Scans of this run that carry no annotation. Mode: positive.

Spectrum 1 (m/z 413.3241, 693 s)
strong (>30%): 413.3234
medium (5-30%): 123.0418
weak (<5%): 179.1041 181.0806 197.0789 209.0770 210.0825 223.0938 251.0869 295.1518 325.1832 411.3116

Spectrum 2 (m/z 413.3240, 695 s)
strong (>30%): 413.3247
medium (5-30%): 123.0412 209.0787
weak (<5%): 165.0893 179.0646 195.1021 223.0961 237.1044 255.1314 281.1395 292.0530 353.1812 411.1939 411.2399 411.3142

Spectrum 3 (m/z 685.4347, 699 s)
strong (>30%): 685.4344
weak (<5%): 123.0408

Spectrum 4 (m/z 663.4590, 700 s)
strong (>30%): 495.2649 663.4642
medium (5-30%): 439.2025 496.2672 551.3277 552.3338 607.3906 608.3914
weak (<5%): 123.0404 137.0565 181.0862 193.0834 195.0958 197.0797 235.1310 237.1095 251.1190 295.1565 297.1261 311.2984 327.0780 377.2223 383.1410 440.2022 497.2739 553.3380 661.3224 661.4402 661.4981

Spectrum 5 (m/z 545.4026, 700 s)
strong (>30%): 545.4005
weak (<5%): 135.0759 181.0832 193.0831 197.0765 209.0813 255.1201 277.0980 543.2855 543.3853 543.4446 543.5119

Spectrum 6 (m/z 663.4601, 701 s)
strong (>30%): 495.2679 663.4641
medium (5-30%): 439.2025 496.2716 551.3279 552.3317 607.3914 608.3923
weak (<5%): 123.0422 137.0574 179.0716 181.0875 195.1023 197.0785 209.0778 211.0932 237.1087 251.1262 253.1062 265.1079 281.1026 307.1132 309.1696 311.3057 323.1451 327.0790 351.1770 379.1702 383.1378 440.2079 497.2636 553.3334 603.3901 609.3983 661.3156 661.4559

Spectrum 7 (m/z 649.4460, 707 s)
strong (>30%): 649.4471
medium (5-30%): 123.0403 647.4411
weak (<5%): 137.0553 177.0915 179.0644 181.0843 197.0753 209.0752 211.0925 223.0895 237.1141 251.1221 275.1673 295.1488 307.1506 323.1440 339.1411 361.1572 423.1927 587.4386 646.5404 647.3301 647.5193

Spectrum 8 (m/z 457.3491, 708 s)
strong (>30%): 457.3493
weak (<5%): 123.0413 137.0573 164.0838 169.0480 177.0888 181.0792 193.0842 197.0765 207.0992 209.0792 211.0929 217.0846 237.1063 251.0870 253.0892 253.1359 255.1198 265.1081 267.1211 295.1471 325.1616 329.1483 357.2249 455.2227 455.2922 455.3399

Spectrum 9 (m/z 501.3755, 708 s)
strong (>30%): 501.3759
weak (<5%): 121.0607 123.0433 137.0576 181.0833 183.0616 193.0801 197.0769 209.0779 211.0908 223.0951 237.1115 251.1219 255.1191 267.1221 305.1519 309.1687 311.1493 367.1709 369.1969 498.2896 499.2878 499.3626

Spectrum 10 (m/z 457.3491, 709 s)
strong (>30%): 457.3495
medium (5-30%): 123.0415
weak (<5%): 137.0578 149.0558 177.0905 181.0838 195.0986 197.0780 209.0747 228.0535 237.1064 255.1180 261.1322 267.1233 325.1582 327.1482 369.1777 455.1984

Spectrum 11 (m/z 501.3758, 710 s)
strong (>30%): 501.3756
medium (5-30%): 123.0411
weak (<5%): 124.0465 137.0561 165.0527 177.0852 179.0675 181.0887 183.0605 197.0787 197.1141 209.0820 210.0845 221.1134 223.0942 239.0924 255.1207 255.1594 293.1619 294.1404 295.1493 309.1629 313.1736 499.3032 499.3566

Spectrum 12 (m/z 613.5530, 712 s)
strong (>30%): 613.5536
medium (5-30%): 123.0409 181.0839 209.0771 237.1126 239.0912 611.5197
weak (<5%): 121.0610 137.0551 179.0677 179.1045 180.0761 193.0848 195.1017 197.0773 249.1111 251.1287 253.1061 253.1396 255.1193 267.1178 277.1437 279.1129 293.1786 295.1155 295.1515 309.1398 311.1471 311.1862 321.1695 323.1459 325.1582 329.1554 339.1467 341.1582 351.1430

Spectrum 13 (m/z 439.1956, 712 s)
strong (>30%): 123.0400 165.0518 179.0709 181.0839 193.0835 195.1005 197.0758 223.0965 237.1116 437.1769 437.2175 437.2466
medium (5-30%): 121.0663 137.0558 163.0734 191.0690 207.0963 209.0814 225.0744 233.1153 235.1310 251.1222 253.1055 255.1246 261.1396 265.1124 267.1155 279.1202 281.1022 281.1411 309.1309 309.1647 349.1912 351.1771 367.1689 378.2160

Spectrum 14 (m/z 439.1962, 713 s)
strong (>30%): 121.0621 123.0402 137.0568 139.0765 163.0708 165.0542 179.0674 181.0808 193.0840 195.1027 197.0795 207.1003 209.0819 211.0951 237.1105 251.1257 261.1282 265.1370 279.1241 293.1390 309.1292 311.1449 381.1877 437.2229
medium (5-30%): 179.1072 185.0427 210.0828 251.0935 253.1057 263.1285 267.1184 291.1198 295.1522 305.1424 310.1387 323.1513

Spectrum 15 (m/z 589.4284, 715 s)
strong (>30%): 589.4287
weak (<5%): 123.0415 177.0879 181.0488 181.0788 183.0626 197.0781 209.0715 235.0951 237.1065 238.1143 251.0903 251.1207 255.1223 277.1740 309.1712 313.1646 331.1896 385.1896 586.4557 587.2676 587.4034 587.4619 587.5004

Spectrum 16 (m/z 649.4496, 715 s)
strong (>30%): 649.4504
medium (5-30%): 647.4283
weak (<5%): 123.0419 137.0568 138.0656 151.0730 165.0508 179.0686 193.0835 195.0974 197.0802 221.1152 223.0932 237.1134 247.1643 253.1426 255.1241 265.1049 271.1143 277.1480 293.1364 293.1742 307.1459 311.1405 311.1867 327.1506 329.1580 331.2289 341.1539 351.1788 417.2258 646.4960

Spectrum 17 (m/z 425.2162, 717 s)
strong (>30%): 121.0613 123.0415 163.0737 177.0893 179.0694 181.0840 195.0988 197.0797 209.0790 221.1177 223.0925 237.1104 277.1446 293.1351 295.1505 423.1968 425.2155
medium (5-30%): 121.1007 164.0810 179.1024 183.0654 193.0894 205.0805 211.0928 235.1317 238.1171 251.0997 251.1265 253.1078 267.1161 309.1678 335.1814 351.1885 367.1708 367.2029 423.2381

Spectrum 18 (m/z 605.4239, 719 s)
strong (>30%): 605.4236
weak (<5%): 123.0443 137.0570 181.0850 195.0985 209.0777 221.0855 233.1112 249.1465 267.1218 277.1080 307.1561 325.1576 335.1920 343.1667 347.2677 545.3860 602.5281 603.3215 603.3595 603.4076 603.4421 603.4902

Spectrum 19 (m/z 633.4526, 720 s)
strong (>30%): 633.4542
medium (5-30%): 181.0826
weak (<5%): 123.0420 137.0578 165.0539 183.0656 195.0963 211.0941 223.0943 249.1493 255.1226 277.1424 291.1600 295.1548 325.1708 327.1396 329.1641 337.1603 391.1680 403.2838 565.3460 630.5222 631.2852 631.3342 631.4391

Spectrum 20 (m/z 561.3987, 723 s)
strong (>30%): 561.3990
medium (5-30%): 559.3877
weak (<5%): 123.0429 181.0865 195.0977 209.0803 210.0820 221.1139 223.0943 235.1296 247.0955 251.1282 307.1592 335.1895 353.1956 501.2441 501.3247 501.3993 559.4835

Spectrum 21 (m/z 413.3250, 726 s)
strong (>30%): 413.3240
medium (5-30%): 123.0410 209.0801
weak (<5%): 137.0577 164.0808 179.0696 181.0854 195.0971 197.0741 207.0990 209.1108 210.0785 223.0963 237.1071 239.0897 252.0974 255.1183 411.2036

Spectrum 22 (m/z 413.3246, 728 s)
strong (>30%): 413.3247
weak (<5%): 97.0663 121.0620 123.0413 135.0792 137.0573 179.0681 180.0775 181.0855 195.0962 197.0793 209.0801 223.0912 267.1239 283.1158 411.2325

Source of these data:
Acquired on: maXis
Run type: standard
Method: LC-MS/MS positive mode, maXis Q-ToF
Material: synthetic N-acyl amide mixture from C5:0 fatty acid
Dataset: Synthetic mixtures of acyl amides
